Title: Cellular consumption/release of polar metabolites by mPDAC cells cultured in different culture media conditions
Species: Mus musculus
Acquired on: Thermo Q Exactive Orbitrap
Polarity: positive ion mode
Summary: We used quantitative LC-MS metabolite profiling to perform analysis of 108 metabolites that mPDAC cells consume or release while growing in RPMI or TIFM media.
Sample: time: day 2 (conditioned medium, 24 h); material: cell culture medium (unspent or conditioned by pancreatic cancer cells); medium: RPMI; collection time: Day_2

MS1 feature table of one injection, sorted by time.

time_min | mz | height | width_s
8.20 | 437.017 | 1.1e5 | 8
8.20 | 200.165 | 1.0e5 | 15
8.20 | 159.113 | 8.9e4 | 14
8.22 | 448.124 | 3.2e5 | 14
8.22 | 393.170 | 3.1e5 | 13
8.22 | 250.052 | 3.0e5 | 15
8.22 | 137.083 | 2.9e5 | 43
8.22 | 527.098 | 2.8e5 | 16
8.22 | 216.067 | 2.3e5 | 15
8.22 | 271.142 | 1.8e5 | 14
8.22 | 280.093 | 1.4e5 | 12
8.22 | 226.181 | 1.3e5 | 55
8.22 | 137.060 | 1.3e5 | 13
8.22 | 302.148 | 1.3e5 | 23
8.22 | 495.137 | 1.2e5 | 9
8.22 | 162.076 | 1.1e5 | 12
8.22 | 337.149 | 1.1e5 | 9
8.22 | 177.070 | 1.0e5 | 49
8.22 | 246.134 | 9.8e4 | 12
8.22 | 287.219 | 9.0e4 | 8
8.22 | 411.564 | 8.7e4 | 9
8.22 | 166.087 | 8.5e4 | 15
8.22 | 276.145 | 8.2e4 | 18
8.24 | 291.169 | 5.5e5 | 19
8.24 | 258.052 | 3.3e5 | 19
8.24 | 226.046 | 2.8e5 | 19
8.24 | 134.082 | 1.9e5 | 55
8.24 | 180.083 | 1.7e5 | 11
8.24 | 521.119 | 1.2e5 | 8
8.24 | 159.482 | 1.1e5 | 11
8.24 | 523.458 | 1.1e5 | 8
8.24 | 647.459 | 9.2e4 | 37
8.24 | 276.108 | 7.2e4 | 19
8.24 | 187.108 | 7.0e4 | 13
8.24 | 266.101 | 6.0e4 | 20
8.26 | 119.050 | 2.7e5 | 6
8.26 | 275.104 | 2.0e5 | 18
8.26 | 183.079 | 2.0e5 | 14
8.26 | 159.543 | 1.6e5 | 7
8.26 | 294.156 | 1.1e5 | 14
